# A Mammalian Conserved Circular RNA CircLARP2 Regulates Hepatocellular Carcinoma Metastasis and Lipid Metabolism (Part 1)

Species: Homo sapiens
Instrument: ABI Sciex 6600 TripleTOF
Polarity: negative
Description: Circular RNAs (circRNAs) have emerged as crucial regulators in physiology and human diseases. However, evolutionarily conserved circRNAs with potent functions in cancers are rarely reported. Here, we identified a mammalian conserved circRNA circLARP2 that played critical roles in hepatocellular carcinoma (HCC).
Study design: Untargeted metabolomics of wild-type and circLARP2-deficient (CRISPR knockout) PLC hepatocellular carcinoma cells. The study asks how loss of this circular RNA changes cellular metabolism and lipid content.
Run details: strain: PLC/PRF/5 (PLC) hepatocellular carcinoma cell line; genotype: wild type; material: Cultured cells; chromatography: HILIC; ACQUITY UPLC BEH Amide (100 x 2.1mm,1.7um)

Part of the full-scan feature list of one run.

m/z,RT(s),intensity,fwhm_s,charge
607.182,420,2.7e3,4,-
580.165,420,2.3e3,4,1
563.031,420,1.7e3,5,1
272.055,421,7.3e3,9,-
171.006,421,6.2e3,7,-
561.139,421,1.9e3,5,-
327.032,421,1.5e3,12,-
383.115,421,1.4e3,5,1
550.106,421,1.1e3,4,-
396.114,422,8.3e3,5,-
462.184,422,6.8e3,5,-
269.075,422,4.9e3,5,-
229.082,422,4.5e3,6,1
175.023,422,2.1e3,5,-
410.562,422,1.6e3,5,-
280.020,422,1.3e3,8,-
418.189,422,1.2e3,5,-
471.182,423,7.5e3,5,1
386.032,423,3.6e3,4,1
572.229,423,1.6e3,5,-
672.049,423,1.4e3,5,-
236.987,424,8.8e3,7,-
389.099,424,3.6e3,7,-
235.991,424,2.3e3,7,-
274.104,424,1.9e3,5,-
650.061,424,1.9e3,4,-
118.050,424,1.9e3,10,-
248.970,424,1.3e3,34,-
255.078,424,1.1e3,7,-
141.067,425,7.3e3,6,1
517.114,425,1.5e3,5,1
495.131,425,1.4e3,7,-
167.047,425,1.2e3,7,-
529.181,425,1.1e3,4,-
225.048,425,6.0e3,6,1
304.115,425,4.9e3,9,-
132.029,425,3.2e3,4,-
451.105,425,2.9e3,5,1
293.079,425,2.4e3,7,-
429.123,425,1.4e3,3,1
265.059,425,1.1e3,4,-
485.075,425,1.1e3,6,-
561.274,426,1.1e3,6,-
489.063,426,1.1e3,5,-
111.008,427,5.8e3,5,1
436.167,427,3.6e3,5,1
469.081,427,1.6e3,7,-
244.100,427,1.6e3,4,-
491.065,428,1.5e3,7,-
234.079,428,3.0e3,7,-
551.217,428,1.7e3,4,-
401.165,429,1.1e3,14,1
357.143,430,2.6e3,8,1
217.081,431,8.3e3,4,1
558.252,431,3.8e3,4,-
357.138,431,2.3e3,6,1
509.044,431,1.6e3,7,-
191.019,431,1.6e3,10,-
462.183,431,2.5e3,5,-
563.229,431,2.5e3,4,1
177.033,431,2.2e3,7,-
584.035,431,1.4e3,6,-
318.019,432,4.3e3,6,-
876.310,432,4.1e3,4,1
365.070,432,2.7e3,5,1
151.984,432,1.5e3,7,-
112.040,432,1.1e3,24,-
175.018,433,9.3e3,7,1
274.104,433,7.4e3,4,-
440.131,433,1.3e3,5,-
169.061,433,1.1e3,6,-
334.123,434,7.5e3,4,1
431.177,434,2.1e3,4,-
387.153,434,1.7e3,7,-
265.095,434,1.7e3,5,-
374.154,434,1.7e3,4,-
556.136,434,5.6e3,4,-
403.554,434,2.9e3,5,-
188.020,434,2.2e3,4,-
144.030,434,1.8e3,4,-
549.214,434,1.3e3,4,-
632.205,435,7.2e3,3,1
498.046,435,3.3e3,4,-
302.992,435,3.1e3,3,-
331.043,435,2.8e3,10,-
321.003,435,2.6e3,5,-
866.160,435,1.8e3,4,-
360.140,435,1.8e3,5,1
388.064,435,1.5e3,6,-
562.036,436,9.7e3,4,-
660.001,436,8.2e3,3,-
622.072,436,5.2e3,4,-
98.957,436,3.4e3,3,-
259.022,436,2.3e3,4,-
346.056,436,2.3e3,4,-
869.110,436,2.3e3,3,-
760.072,436,9.5e3,5,1
638.019,436,8.3e3,3,-
1103.100,436,7.1e3,3,-
246.072,436,6.9e3,3,-
1081.113,436,4.6e3,3,-
408.012,436,3.1e3,6,-
368.977,436,3.0e3,3,-
784.093,436,1.4e3,3,-
500.012,438,8.5e3,4,-
134.044,438,2.4e3,3,-
538.357,438,2.3e3,5,-
141.012,438,2.0e3,6,-
503.119,438,4.2e3,4,-
658.957,438,2.7e3,5,-
607.268,438,2.0e3,6,-
774.088,438,1.6e3,4,-
586.049,438,1.6e3,7,-
907.129,438,1.2e3,3,-
805.046,439,9.8e3,3,1
614.074,439,2.7e3,5,-
597.003,439,2.0e3,7,-
633.085,439,1.6e3,4,-
644.028,440,7.2e3,6,-
686.043,440,4.6e3,8,-
260.084,440,2.7e3,4,-
610.589,440,2.1e3,3,-
1015.056,440,2.0e3,3,-
610.418,440,1.2e3,3,-
632.066,440,9.7e3,8,-
111.018,440,7.6e3,4,-
401.730,440,5.4e3,7,-
405.140,440,3.7e3,6,-
886.968,440,3.2e3,3,-
244.035,440,2.7e3,3,-
923.357,440,2.6e3,4,-
611.075,440,2.1e3,6,-
560.974,440,2.0e3,5,-
210.996,440,1.6e3,4,-
605.845,440,1.6e3,3,-
828.970,441,3.4e3,4,-
607.772,441,2.2e3,6,-
930.935,441,2.0e3,4,-
609.008,441,2.0e3,6,-
609.946,441,1.6e3,6,-
868.918,441,1.6e3,4,-
282.038,442,7.2e3,4,-
686.064,442,4.0e3,3,-
814.986,442,3.2e3,5,-
770.977,442,3.1e3,3,-
1033.056,442,2.0e3,4,-
610.290,442,1.6e3,5,-
614.056,442,3.4e3,4,-
1012.234,442,3.2e3,6,-
705.992,442,2.9e3,4,-
711.063,442,2.8e3,6,-
706.001,443,3.3e3,6,-
633.072,443,2.7e3,3,-
663.043,443,2.0e3,3,-
685.060,444,7.2e3,3,-
547.126,444,1.4e3,4,-
740.048,444,1.2e3,8,-
963.133,445,3.5e3,3,-
762.034,445,2.0e3,5,-
450.167,445,1.3e3,5,-
564.033,445,1.2e3,5,-
203.068,445,6.3e3,7,-
738.120,445,5.3e3,4,-
605.061,445,4.1e3,4,-
522.037,445,2.6e3,3,-
562.035,445,1.5e3,8,-
975.128,445,1.2e3,4,-
259.021,446,5.7e3,9,-
61.017,446,3.8e3,9,-
334.126,446,3.2e3,7,-
191.015,446,3.1e3,3,-
183.041,446,2.9e3,7,-
247.039,447,9.6e3,7,-
718.288,447,8.0e3,3,-
154.061,447,7.2e3,8,-
301.030,447,4.1e3,3,-
222.974,447,3.4e3,4,-
264.932,447,2.6e3,8,-
458.051,447,1.3e3,5,-
623.082,447,1.2e3,4,-
436.155,447,9.7e3,4,-
61.988,447,8.0e3,9,-
693.120,447,6.0e3,5,1
188.960,447,3.4e3,7,-
374.156,447,2.9e3,4,-
715.104,447,2.1e3,5,-
619.072,447,2.0e3,4,-
169.062,447,1.5e3,6,-
302.997,447,1.2e3,7,-
526.105,448,6.8e3,6,1
480.028,448,2.5e3,5,-
204.037,448,2.3e3,4,-
415.039,448,1.9e3,3,-
248.980,448,1.8e3,3,-
422.137,448,1.7e3,4,-
368.039,448,1.7e3,5,-
425.033,448,1.6e3,5,-
80.963,448,1.1e3,5,-
518.066,449,4.0e3,5,-
549.129,449,3.6e3,7,1
145.061,449,2.8e3,4,-
175.018,449,1.9e3,5,-
74.024,449,1.1e3,5,-
60.993,449,9.2e3,8,-
445.053,449,7.1e3,4,1
534.128,449,6.5e3,3,1
62.963,449,5.6e3,8,-
183.077,449,4.8e3,5,-
141.016,449,3.6e3,10,-
209.056,449,2.9e3,4,-
497.101,449,2.5e3,4,-
576.075,449,2.4e3,7,-
499.113,449,2.3e3,5,-
217.002,449,2.3e3,7,-
482.081,449,1.3e3,5,-
698.127,449,1.2e3,3,-
558.064,449,1.2e3,6,-
190.017,449,1.1e3,5,-
635.119,450,6.5e3,3,1
287.034,450,5.6e3,4,1
520.106,450,5.1e3,3,-
569.155,450,3.6e3,4,-
388.061,450,3.4e3,3,-
669.112,450,2.4e3,3,-
670.093,450,2.4e3,4,-
460.080,450,2.2e3,3,-
253.048,450,1.2e3,3,-
227.067,451,3.7e3,5,1
485.083,451,3.6e3,4,-
211.000,451,3.6e3,5,-
343.020,451,3.0e3,6,-
157.123,451,2.5e3,5,-
271.057,451,2.1e3,3,-
667.074,451,2.0e3,3,-
611.215,451,1.9e3,3,-
183.140,451,1.4e3,2,-
652.102,451,1.3e3,4,-
897.171,451,1.2e3,3,-
519.076,451,1.2e3,3,-
622.069,451,8.2e3,16,-
621.081,451,7.0e3,8,-
934.098,451,1.6e3,6,-
542.066,451,1.3e3,10,-
956.071,451,1.1e3,2,-
563.036,452,7.6e3,6,-
621.086,452,7.2e3,7,-
768.131,452,6.0e3,7,-
499.006,452,5.3e3,3,-
605.068,452,4.9e3,5,-
547.033,452,1.3e3,8,-
522.044,453,4.8e3,5,-
1153.094,453,3.9e3,6,-
940.091,453,3.9e3,3,-
729.105,453,3.5e3,3,-
452.042,453,3.5e3,8,-
573.034,453,2.8e3,7,-
238.893,453,2.6e3,5,-
547.052,453,2.0e3,3,-
1175.050,453,2.0e3,8,-
668.021,453,2.0e3,8,-
602.993,453,2.0e3,8,-
589.034,453,2.0e3,8,-
969.044,453,1.0e4,3,1
401.742,453,3.3e3,6,-
452.030,453,3.0e3,8,-
991.023,453,2.5e3,6,-
699.017,453,1.2e3,8,-
570.059,453,1.1e3,4,-
562.926,454,6.4e3,4,-
645.018,454,5.9e3,6,-
384.984,454,5.2e3,7,-
697.090,454,4.7e3,3,-
453.018,454,4.0e3,2,-
686.049,454,3.1e3,3,-
630.058,454,2.0e3,4,-
644.033,454,2.0e3,7,-
930.941,454,1.2e3,3,-
467.088,454,3.9e3,3,-
585.054,454,2.4e3,5,-
569.053,455,6.6e3,5,-
378.022,455,3.1e3,3,-
564.275,455,2.9e3,6,-
569.120,455,2.7e3,4,-
401.727,455,2.6e3,4,-
573.018,455,2.2e3,4,-
232.015,455,2.0e3,6,-
1154.094,455,2.0e3,6,-
480.963,456,1.5e3,3,-
324.032,456,7.7e3,13,-
629.050,456,5.4e3,8,-
769.131,456,2.3e3,6,-
911.061,456,2.0e3,6,-
564.025,456,1.6e3,5,-
511.092,456,1.6e3,6,-
420.014,456,1.6e3,5,-
1013.008,456,1.6e3,7,-
669.022,457,5.5e3,5,-
591.044,457,3.1e3,9,-
910.062,457,1.6e3,5,-
888.081,457,1.6e3,4,1
304.091,458,5.7e3,4,-
128.036,458,3.8e3,3,-
619.067,458,2.8e3,4,-
485.078,458,7.0e3,3,-
412.042,458,2.4e3,6,-
398.014,458,2.4e3,5,-
273.039,458,2.1e3,5,-
422.953,458,1.8e3,10,-
558.069,458,1.4e3,3,-
222.975,458,1.1e3,5,-
533.100,458,1.1e3,11,-
401.011,459,8.3e3,13,-
472.064,459,5.5e3,11,-
275.123,459,2.1e3,8,-
455.073,459,1.9e3,5,-
553.047,459,1.9e3,9,-
541.048,459,1.6e3,9,-
463.100,459,1.2e3,5,-
835.289,460,6.3e3,4,-
472.058,460,5.2e3,9,1
614.102,460,3.8e3,6,-
670.095,460,3.8e3,8,1
426.022,460,2.7e3,4,-
495.043,460,2.2e3,8,-
382.997,460,1.9e3,8,-
313.043,460,9.4e3,8,1
540.053,460,5.9e3,18,-
526.108,460,5.8e3,7,1
590.123,460,5.7e3,3,1
402.081,460,4.7e3,5,-
432.090,460,3.2e3,9,-
168.031,460,1.9e3,3,-
211.001,460,1.8e3,12,-
646.071,460,1.8e3,8,-
132.029,460,1.5e3,3,-
155.047,460,1.2e3,3,-
380.016,461,5.3e3,15,-
809.155,461,4.9e3,3,1
296.038,461,4.5e3,12,-
524.109,461,4.3e3,5,-
453.074,461,4.0e3,3,-
260.039,461,3.0e3,4,-
217.002,461,2.1e3,10,-
549.135,461,2.1e3,9,-
424.047,461,2.0e3,8,-
404.131,461,1.9e3,3,-
669.097,461,1.9e3,9,-
764.224,461,1.6e3,3,-
178.883,461,1.3e3,10,-
531.066,461,1.1e3,7,-
536.069,462,3.7e3,5,1
544.083,462,2.5e3,10,1
183.041,462,2.3e3,14,-
157.124,462,1.9e3,8,-
632.070,462,1.5e3,9,-
248.972,462,1.2e3,8,-
241.047,462,1.1e3,11,-
661.080,462,5.0e3,4,1
497.100,462,3.8e3,6,1
398.021,462,1.7e3,6,-
195.049,462,1.6e3,12,-
492.113,462,1.6e3,6,-
939.116,462,1.6e3,3,-
298.066,462,1.3e3,8,-
282.037,463,5.0e3,8,-
589.076,463,4.9e3,6,-
399.974,463,4.3e3,10,-
652.086,463,3.6e3,6,1
564.216,463,3.5e3,3,-
390.114,463,2.8e3,3,-
417.009,463,2.7e3,8,-
609.090,464,5.9e3,8,-
623.087,464,5.6e3,9,-
530.065,464,4.9e3,5,-
331.042,464,3.1e3,8,1
493.031,464,2.6e3,3,1
342.002,464,1.8e3,9,-
481.066,464,1.7e3,8,-
434.022,464,1.6e3,7,-
744.306,464,1.5e3,4,-
469.548,464,1.5e3,8,-
456.003,464,1.4e3,8,-
150.978,464,1.2e3,13,-
655.103,464,1.1e3,8,-
199.001,464,7.5e3,8,-
629.135,464,6.9e3,3,-
1199.537,464,2.5e3,4,-
188.961,464,1.9e3,9,-
248.022,464,1.9e3,6,-
342.006,464,1.5e3,7,-
358.126,464,1.1e3,6,-
247.039,465,5.8e3,9,-
562.049,465,4.1e3,10,-
141.016,465,3.2e3,21,-
322.043,465,2.9e3,3,-
332.109,465,1.8e3,4,-
550.200,465,1.8e3,3,-
628.055,465,1.6e3,12,-
514.066,465,1.5e3,6,-
630.264,465,1.3e3,3,-
